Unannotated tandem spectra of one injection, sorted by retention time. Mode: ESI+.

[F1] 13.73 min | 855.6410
m/z	855.6447	186.1574	835.5640	572.2509	671.5491	72.0511	115.0707	593.3931	387.2054	514.3329	790.3279	577.4811	269.2299	695.6084	490.3547	820.6221
Relative intensity	100	8	5	5	4	4	4	4	4	4	4	4	4	4	3	3

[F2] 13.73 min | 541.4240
m/z	277.0441	89.0651	454.4493	214.1432	109.0998	329.2070	197.1872	305.2441	469.2034	124.0764	133.0860	432.2870	89.0600	137.1300	285.2182
Relative intensity	100	70	49	45	43	43	40	40	40	38	38	38	36	36	34

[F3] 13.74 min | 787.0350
m/z	787.0389	445.8056	770.5453	565.4964	383.3393	304.1658	583.2555	153.1303	245.1703	723.6069	124.0882	143.0668	137.1314	298.2810	365.2824	558.6254	691.5867	709.4785	424.3456	465.6649	548.4214	674.3536	183.0993	191.1311	342.0314
Relative intensity	100	4	4	2	2	2	2	2	2	2	1	1	1	1	1	1	1	1	1	1	1	1	1	1	1

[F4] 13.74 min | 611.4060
m/z	195.1468	133.0897	181.1376	524.3445	281.0546	546.8553	137.1343	593.5163	571.9520	422.3531	173.1085	177.1567	594.6168	571.2601	355.1275	391.3295	322.2025	391.2171	177.1300	423.2912	525.3782	529.9304	555.2930
Relative intensity	100	66	64	56	53	53	51	44	42	39	37	37	37	36	34	34	32	32	30	30	30	30	30

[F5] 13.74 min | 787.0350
m/z	787.0352	544.4125	514.5022	261.1102	705.9630	505.4460	408.2849	189.0897	293.1734	620.1167	683.5980	726.7028	571.4094	127.1087	437.3573	484.0506	603.2521	657.5322	703.3715	340.3535	448.5343	489.0615	503.1334	617.6859	772.2371	784.4525
Relative intensity	100	2	2	2	2	2	1	1	1	1	1	1	1	1	1	1	1	1	1	1	1	1	1	1	1	1

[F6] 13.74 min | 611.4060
m/z	499.2664	567.2348	405.3508	371.2167	495.5890	571.3646	89.0592	123.0768	571.4031	282.0448	566.4050	566.3253	109.0961	179.1485	493.3928	563.3924	173.1175	409.2657
Relative intensity	100	93	82	70	70	65	62	62	62	57	55	53	50	50	50	50	45	45

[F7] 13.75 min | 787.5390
m/z	787.5363	137.1085	731.4196	276.0433	307.1552	453.9973	601.4473	770.6289	291.2101	425.3575	662.4467	261.2256	687.9588	233.1748	311.2561	747.4435	781.4336	547.4072	616.5201	689.4869	728.6098	134.0717	560.1862	746.9717
Relative intensity	100	10	6	4	3	3	3	3	3	2	2	2	2	2	2	2	2	2	2	2	2	2	2	2

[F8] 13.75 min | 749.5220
m/z	560.6191	297.2719	169.0489	371.1651	619.2754	215.0577	480.2631	731.6345	405.2965	367.2327	602.4917	604.4572	664.4761	363.2189	677.4637	687.5572	99.0495	297.2430	427.2966	544.3936	604.4747	704.3931	326.0959	633.5484	708.4597	195.1345
Relative intensity	100	91	81	81	81	70	65	60	58	56	56	53	53	51	49	49	46	46	46	46	46	46	44	44	44	42

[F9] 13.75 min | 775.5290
m/z	355.0828	371.1039	497.4672	445.1086	429.0833	425.7875	186.1244	675.5914	529.4580	281.0510	446.1253	341.0155	393.2007	650.9450	356.0682	491.1412	297.0779	513.3765	575.4734	691.5168	717.3911	224.0607	305.2036	355.0588	430.0983	629.5052
Relative intensity	100	85	75	52	46	38	35	34	33	32	30	28	28	28	27	25	24	24	24	24	24	23	23	23	23	23

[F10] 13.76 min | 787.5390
m/z	787.5421	592.9028	770.6978	582.0098	113.0626	696.4877	526.3979	601.5030	751.4988	571.4771	117.0968	455.3392	749.5249	538.4155	611.9330	659.4520
Relative intensity	100	3	3	3	3	2	2	2	2	2	2	2	2	2	2	2

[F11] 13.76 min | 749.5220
m/z	668.9902	512.9333	550.4286	611.4832	667.0897	240.1649	350.3081	486.3616	205.1389	313.2748	668.4756	494.2679	352.1343	419.3072	511.3439	639.4232	464.3192	549.4953	731.4941	282.1650	391.2832	416.3323	708.9586	733.6190
Relative intensity	100	61	52	31	29	26	24	24	20	20	20	19	19	19	19	19	18	18	18	17	17	17	17	17

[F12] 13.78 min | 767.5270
m/z	767.5375	628.9553	396.3670	382.2634	149.1214	708.9306	758.9825	295.2568	313.2871	687.4924	597.3734	549.3347	600.2883	662.6926	325.1239	181.1562	302.2147	687.6080	706.4894	137.0493	256.1910	531.3099	560.3703	584.3799
Relative intensity	100	18	17	11	10	9	8	8	7	7	7	6	6	6	6	5	5	5	5	5	5	5	5	5

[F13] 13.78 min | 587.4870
m/z	569.5085	500.4983	269.1587	269.2553	128.0764	525.4899	543.3958	138.9563	221.1394	221.1503	279.2293	543.5065	569.5380	570.4843	358.4115	499.4793	85.0976	319.2974	357.2700	366.2747	396.3021	500.4799	547.4072	569.2325	531.4781	541.3725	552.4922	147.1150
Relative intensity	100	58	38	36	26	25	25	21	21	21	20	20	20	20	19	19	18	18	18	18	18	18	18	18	17	17	17	16

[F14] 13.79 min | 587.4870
m/z	587.4954	499.4959	127.1146	127.0808	297.2348	319.3374	179.1068	544.5278	458.4058	541.4064	173.7971	569.5158	228.1812	338.3533	499.4729	500.5004	525.4918	569.4321	506.4229	213.1475	253.2019	339.3269	463.4664	247.1551	431.3381
Relative intensity	100	18	10	8	8	6	5	5	4	4	4	4	4	4	4	4	4	4	4	4	4	4	4	3	3

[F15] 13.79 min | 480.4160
m/z	210.1498	128.0678	128.0770	111.0435	182.1567	100.0758	211.1540	211.1443	210.1271	441.3011	83.0829	111.0516	441.3135
Relative intensity	100	17	16	13	11	7	7	4	4	3	2	2	2

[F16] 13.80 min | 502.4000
m/z	295.1743	277.1653	396.1361	484.3801	460.9582	492.8335	215.1406	359.2139	456.4042	83.0873	250.1438	347.3353	399.4671	159.1164	179.0449	215.1171	296.1735
Relative intensity	100	18	14	14	13	11	10	9	9	8	8	8	8	8	8	8	8

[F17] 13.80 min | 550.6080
m/z	307.1482	176.1563	471.3641	427.3548	533.5118	468.2203	97.1009	290.2171	164.1556	472.3685	244.0154	438.9866	194.1934	121.1089	233.1555	514.4151	270.1432	459.4442	532.5431
Relative intensity	100	57	52	32	32	28	26	26	24	24	23	23	22	21	21	20	19	19	19

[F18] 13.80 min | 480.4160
m/z	210.1494	128.0720	182.1551	211.1537	111.0447	100.0743	129.0756	211.1651	110.0626
Relative intensity	100	38	11	10	9	4	3	3	2

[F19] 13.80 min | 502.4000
m/z	295.1764	430.3248	90.0617	133.0675	296.1811	277.1594	277.2490	379.7808	425.3690	385.2984	494.5183	89.0639	135.0883	447.2511
Relative intensity	100	24	21	21	19	18	18	18	18	17	17	17	17	17

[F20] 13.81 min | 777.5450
m/z	777.5475	715.5654	240.0910	681.4141	760.5811	679.6093	335.2202	418.3131	113.0585	391.0746	455.3121	355.0601	665.4416	133.0956	281.0206	536.5022	589.4539	199.0970	265.2097	438.3431	589.4349	659.5579	670.6133	127.1110	238.1814	241.1366	659.5751	761.5398
Relative intensity	100	5	3	3	3	3	2	2	2	2	2	2	2	2	2	2	2	2	2	2	2	2	2	2	2	2	2	2

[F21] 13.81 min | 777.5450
m/z	777.5496	715.5925	191.1448	749.5596	511.3387	633.4588	540.4894	698.6394	703.5996	347.2235	439.2001	527.2344	600.1443	696.9341	92.9201	335.2332	589.4474	635.9243	651.4818	199.0986	326.1416	440.2819	441.3100	614.4867	732.4890	775.3028
Relative intensity	100	8	5	4	4	4	4	4	3	3	3	3	3	3	2	2	2	2	2	2	2	2	2	2	2	2

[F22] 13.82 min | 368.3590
m/z	88.0744	158.1549	145.1007	219.1044	91.0550	149.1391	325.1966	254.1496	276.2290	326.9542	116.1042	125.1011	85.1080	193.0755	238.1089	327.0721	86.0588	102.0904
Relative intensity	100	65	60	58	49	38	38	35	34	34	32	31	29	29	29	29	28	28

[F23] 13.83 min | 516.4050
m/z	292.0237	357.1493	459.4106	368.9460	507.7593	151.1530	144.0875	471.8221	475.3615	332.0801	386.1897	389.3323	516.4000
Relative intensity	100	95	78	57	57	54	51	51	51	49	49	49	49

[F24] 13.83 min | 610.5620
m/z	547.5148	585.6079	565.4442	593.3516	170.9411	224.1683	594.4944	81.0290	246.1687	255.0887	125.0927	548.3440	593.3273	207.2041	458.3819	267.1543	335.1296	355.0663
Relative intensity	100	86	65	65	63	58	56	51	49	49	47	47	47	44	44	42	42	42

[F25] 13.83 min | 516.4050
m/z	516.4012	474.3129	341.0659	476.2468	435.9465	418.2698	193.1936	261.1888	218.2020	476.2021	513.3857	95.0869	418.2577
Relative intensity	100	15	14	14	12	12	12	12	11	11	10	9	9

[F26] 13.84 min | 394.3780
m/z	312.3278	313.3409	313.3257	194.2009	228.2405	149.1368
Relative intensity	100	20	11	4	2	2

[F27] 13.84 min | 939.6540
m/z	939.6501	461.4202	129.0956	455.3609	359.7430	123.0904	879.7173	139.0413	297.0932	483.3561	616.4745	677.4706	831.5499	806.6029	850.5862	878.5613	649.4775	180.1435	858.9856	923.3513
Relative intensity	100	31	25	19	12	8	7	7	7	7	7	7	7	6	6	6	6	6	6	6

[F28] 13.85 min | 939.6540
m/z	939.6455	453.3205	293.2027	297.2814	900.4924	920.7061	858.5098	578.4875	577.4335	824.5619	175.1424	231.1745	431.9843	863.4006	922.6636
Relative intensity	100	12	9	8	7	7	7	7	6	6	5	5	5	5	5

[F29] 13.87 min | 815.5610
m/z	815.5686	612.4836	419.1033	503.3943	798.9855	466.3375	210.1276	419.2294	526.4054	674.6261	309.1872	127.1057	798.5648	228.1039	542.3536	451.2191	599.5458
Relative intensity	100	9	9	8	8	7	6	5	5	5	5	5	5	4	4	4	4

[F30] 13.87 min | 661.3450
m/z	661.3456	599.5276	559.4714	203.1407	169.2006	113.0964	219.1066	529.4752	179.1791	300.9426	302.1872	529.8538	123.0428	250.2473	458.2771	496.2259	479.0923
Relative intensity	100	11	7	7	6	5	5	5	4	4	4	4	4	4	4	4	4

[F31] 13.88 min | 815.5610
m/z	815.5521	150.1375	583.3531	101.0673	146.0875	775.4953	753.6064	770.5242	471.2665	473.4328	118.0952	569.4329	532.4197	661.4557	717.4919	757.5386	151.1463	153.1298	429.2697	727.6317	175.1306	290.1785	734.9718	769.5296
Relative intensity	100	12	10	9	9	9	8	7	6	6	6	5	5	5	5	5	4	4	4	4	4	4	4	4

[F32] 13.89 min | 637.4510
m/z	305.2196	181.1593	197.1172	226.1385	583.5010	338.1439	552.7344	85.1077	109.0979	167.1809	407.2372	484.7017	496.4002	597.3145	117.0888	350.2202	574.4926	592.9495	99.0891	384.7973	524.3811	534.9854	575.5341
Relative intensity	100	96	65	49	45	43	43	41	41	41	41	41	41	41	39	39	39	39	37	37	37	37	37

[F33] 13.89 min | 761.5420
m/z	429.2954	459.3208	689.5325	547.4576	598.4524	683.4019	458.3166	520.4420	701.6003	327.2868	715.4471	62.9573	517.4608	744.4874
Relative intensity	100	70	60	53	53	53	49	49	47	44	44	42	42	42

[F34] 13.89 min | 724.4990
m/z	679.4464	623.3835	680.4508	681.4587	624.3853	661.4572	661.4247	494.3432	567.3343	680.4849	228.1998	697.4573	568.3187	192.1810	358.7085	409.1619	625.4037	667.7658	81.0738	345.1321	511.2501	575.3129	210.1537	273.1141	677.5564	511.3848	679.5651	175.1361
Relative intensity	100	37	37	20	10	8	7	7	7	6	5	5	5	4	4	4	4	4	4	3	3	3	3	3	3	3	3	3

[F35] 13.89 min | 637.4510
m/z	620.6053	609.3748	562.4006	592.4586	173.1617	153.0978	156.1763	331.1519	389.2408	545.5233	149.0970	247.1900	422.3639	489.2290	179.1668	255.2768	601.4825	97.0999	117.0977	173.1543	214.1440	243.1615	329.3182	596.3875	127.1403	206.1345	231.1973	233.1509
Relative intensity	100	76	50	50	45	42	42	41	39	39	36	36	33	32	30	30	30	29	29	29	29	29	29	29	27	27	27	27

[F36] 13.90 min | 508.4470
m/z	298.2762	270.2458	280.2654	299.2750	298.2940	299.2841	101.1246	95.0896	100.1186	508.4505	211.2061	350.2049	271.2452	142.1597	262.2357	129.0868	211.1937	468.3818	266.2443	124.1239	126.0966	151.1359	176.1402	194.1526
Relative intensity	100	26	24	23	21	16	16	11	10	8	7	7	7	7	6	6	6	6	6	5	5	5	5	5

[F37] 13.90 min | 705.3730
m/z	705.3831	373.2289	547.4011	171.0088	281.2556	412.4307	617.4462	642.4631	603.5718	363.2035	437.0750	494.8814	139.1137	389.2266	607.3832	246.1409	319.2240	527.3146	508.2557	583.3976	622.4155	645.5575	676.3034	207.0387	309.2535	318.9714	377.3147	405.3502
Relative intensity	100	15	5	4	4	4	4	4	3	3	3	3	3	3	3	3	3	3	3	3	3	3	3	3	3	3	3	3

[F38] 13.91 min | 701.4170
m/z	292.2786	519.9663	177.1178	568.4434	665.6461	618.4286	175.0910	602.5952	667.4382	301.0894	642.4343	396.2647	271.1565	109.1004	513.4078	620.9581	506.2944	683.5605	346.2241	459.2863	672.2497
Relative intensity	100	97	82	65	53	45	43	43	42	40	40	37	35	33	33	33	32	32	30	30	30

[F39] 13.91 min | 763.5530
m/z	763.5614	244.1887	538.3595	728.5284	709.3528	463.3673	468.3274	524.3618	681.9078	703.5875	748.3743	331.1736	588.4541	279.1146	418.3665	549.3403	603.3995
Relative intensity	100	8	7	6	5	5	5	5	5	5	5	4	4	4	4	4	4

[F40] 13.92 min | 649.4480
m/z	649.4540	121.1094	408.2430	169.0553	585.4100	519.3941	407.2527	613.3579	504.4044	64.9847	382.0988	518.9139	543.3569	566.4039	632.5592	604.5276	447.3770	193.1911	346.3016	567.4327	481.4231	517.5868	603.4432	403.3942	572.5273	87.0448	449.2510	503.4822
Relative intensity	100	11	5	5	3	3	3	3	3	3	2	2	2	2	2	2	2	2	2	2	2	2	2	2	2	2	2	2

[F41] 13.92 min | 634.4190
m/z	634.4207	605.5630	495.4572	350.3232	573.5482	175.1365	575.5564	424.2880	133.0538	560.5498	401.0166	518.5448	260.1635	590.4589	176.1339	197.0661	599.5431	617.5511	622.4519	225.2577	251.1932	117.0962	133.0911	139.0671	349.2611	482.0076	521.4586	546.5339
Relative intensity	100	14	12	9	9	8	8	7	6	6	6	6	5	5	5	4	4	4	4	4	4	4	4	4	4	4	4	4

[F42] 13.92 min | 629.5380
m/z	629.5467	547.2078	133.0889	143.1105	497.2321	95.0840	177.1155	571.5114	173.1516	424.1907	525.2624	478.2513	575.8456	141.0931	279.1921
Relative intensity	100	11	10	9	8	7	6	6	5	5	5	5	5	4	4

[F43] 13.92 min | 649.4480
m/z	553.3314	613.5294	504.4223	449.2943	393.3851	517.4349	638.0228	589.9637	407.1869	326.2359	351.0752	413.2924	213.1825	303.2600	421.2533	421.2735	463.2863	517.4171	535.3936	613.4939	123.1132	152.1546	257.2281	169.0481	454.3101	503.4117	608.0692	614.5070
Relative intensity	100	98	82	76	54	54	54	52	50	44	44	44	40	40	40	40	40	40	40	40	38	38	38	36	36	36	36	36

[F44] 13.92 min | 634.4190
m/z	634.4172	176.1385	85.1033	100.1167	284.2613	616.5698	115.0737	163.0774	455.1878	157.1268	449.1391	523.2935	173.1600	435.4166	461.3935	166.1328	530.4780	245.2323	352.3235	599.5417	141.1652	456.2556	617.5166	365.3486	377.2545	384.2008	571.4086	573.5398
Relative intensity	100	12	11	10	10	8	8	8	8	7	7	7	7	7	7	6	6	6	5	5	5	5	5	5	5	5	5	5

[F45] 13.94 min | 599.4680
m/z	155.1203	571.3214	538.5076	461.2889	219.1286	415.2424	563.5058	582.5375	554.5186	309.0693	415.2541	127.1103	128.0686	427.1835	131.0674	133.0872	261.0552
Relative intensity	100	75	66	45	41	39	39	39	38	36	36	33	33	31	30	30	30

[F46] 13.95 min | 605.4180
m/z	507.4273	533.2958	392.0078	487.4603	95.0873	277.2150	293.2150	323.2634	361.3136
Relative intensity	100	64	61	61	56	56	53	50	50

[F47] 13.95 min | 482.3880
m/z	441.3027	133.0867	441.2903	441.3206	283.1934	172.9410	177.1070	177.1146	179.9817	442.3029	89.0635	69.0750	315.1635	163.0408	283.1672	377.3074	442.2820
Relative intensity	100	54	46	19	16	13	12	11	10	10	10	9	7	7	7	6	6

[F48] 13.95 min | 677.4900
m/z	677.4823	572.3735	660.6436	153.1609	111.1153	614.2500	585.5126	137.0955	577.3866	620.9246	398.2679	621.3559	575.9174	529.8660	230.1424	641.6023	384.8574	241.2171	250.1750	311.3103	371.2198	405.3951	529.5068	575.9562	616.5746	660.5983
Relative intensity	100	11	11	9	7	7	7	6	6	6	6	6	5	5	5	5	4	4	4	4	4	4	4	4	4	4

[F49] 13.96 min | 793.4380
m/z	793.4384	278.1837	249.1497	764.3328	88.0465	281.1275	345.0641	553.2941	125.1332	309.1726	482.2957	540.1208	723.7021	171.1044	251.1296
Relative intensity	100	6	5	5	5	5	4	4	4	4	4	4	4	3	3

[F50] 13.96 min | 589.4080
m/z	589.4055	529.4789	89.0584	297.1306	508.9648	289.2513	128.1612	213.1846	562.2955	153.0544	175.1306	475.4154	233.1864	360.3574	433.3689	448.2686
Relative intensity	100	20	16	16	15	14	12	12	12	11	11	11	10	10	10	10

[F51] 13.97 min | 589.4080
m/z	460.4276	469.2664	571.4971	549.4362	431.3580	151.0738	236.0989	478.0641	528.5247	175.9484
Relative intensity	100	52	40	38	33	30	30	30	30	29

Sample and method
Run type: blank
Study: CoverCrop RootExudates LCMS/MS DDA
Keywords: cover crops
Repository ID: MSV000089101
